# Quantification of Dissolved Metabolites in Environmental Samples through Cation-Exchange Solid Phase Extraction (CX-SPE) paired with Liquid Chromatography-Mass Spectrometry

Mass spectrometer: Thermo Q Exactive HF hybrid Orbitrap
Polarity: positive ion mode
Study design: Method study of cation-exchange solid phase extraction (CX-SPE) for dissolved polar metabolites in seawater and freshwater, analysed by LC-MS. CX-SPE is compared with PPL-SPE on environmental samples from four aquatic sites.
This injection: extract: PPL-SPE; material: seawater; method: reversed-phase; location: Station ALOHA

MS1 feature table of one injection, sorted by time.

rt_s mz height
347 220.133 1.0e5
348 188.563 4.9e5
348 218.157 1.2e5
349 216.196 1.3e5
350 153.127 1.4e5
350 188.165 9.9e4
350 193.120 1.0e5
350 225.148 6.5e4
350 354.239 1.5e5
351 199.133 3.8e5
351 369.286 1.4e5
351 343.202 7.2e4
351 244.191 3.7e5
351 181.122 3.2e5
351 216.159 2.1e5
351 221.115 1.6e5
351 227.128 7.2e4
352 121.101 9.9e4
352 163.112 8.5e4
352 272.186 7.2e4
352 367.176 8.7e4
353 207.095 1.4e5
353 169.122 3.0e5
354 453.344 1.2e5
354 245.139 1.2e5
354 484.208 7.7e4
354 196.133 1.6e5
354 186.222 1.1e5
355 123.117 2.7e5
356 187.133 3.0e5
356 209.115 1.6e5
356 154.070 9.8e4
356 410.218 7.7e4
357 188.563 4.7e5
357 124.087 1.6e5
357 284.128 9.7e4
357 349.165 6.8e4
357 171.138 2.7e5
357 153.127 2.3e5
358 135.117 1.1e5
359 209.077 1.0e5
359 156.991 1.5e5
359 292.248 9.7e4
359 111.538 6.8e4
360 220.133 1.1e5
360 115.958 7.4e4
360 178.991 7.3e4
360 164.107 6.6e4
360 157.028 2.3e5
360 171.035 2.1e5
360 124.041 1.3e5
360 222.541 1.3e5
360 379.175 9.1e4
360 207.138 7.5e4
360 155.991 6.7e4
360 190.979 3.2e5
360 152.017 1.6e5
360 435.333 1.6e5
360 194.975 1.4e5
360 101.985 1.3e5
360 459.351 1.3e5
360 222.544 1.2e5
360 538.309 1.1e5
360 91.028 1.1e5
360 425.181 7.7e4
360 248.145 7.4e4
360 452.835 6.7e4
361 151.035 5.7e5
361 491.300 3.4e5
361 527.267 2.6e5
361 227.674 2.5e5
361 552.448 2.4e5
361 216.096 2.2e5
361 554.286 2.2e5
361 526.433 2.1e5
361 254.135 1.5e5
361 525.289 1.1e5
361 337.165 9.0e4
361 412.197 8.9e4
361 326.280 8.0e4
361 352.690 7.4e4
361 423.202 7.2e4
361 343.307 7.1e4
361 111.541 3.8e5
361 185.023 2.9e5
361 197.067 1.5e5
361 113.036 1.5e5
361 131.075 1.0e5
361 472.318 8.9e4
361 383.170 8.5e4
361 381.191 6.9e4
361 391.175 6.6e4
361 199.030 2.9e5
361 169.977 1.7e5
361 152.995 1.6e5
361 238.160 1.5e5
361 407.170 9.0e4
361 127.112 8.3e4
361 395.170 1.1e5
361 114.039 8.4e4
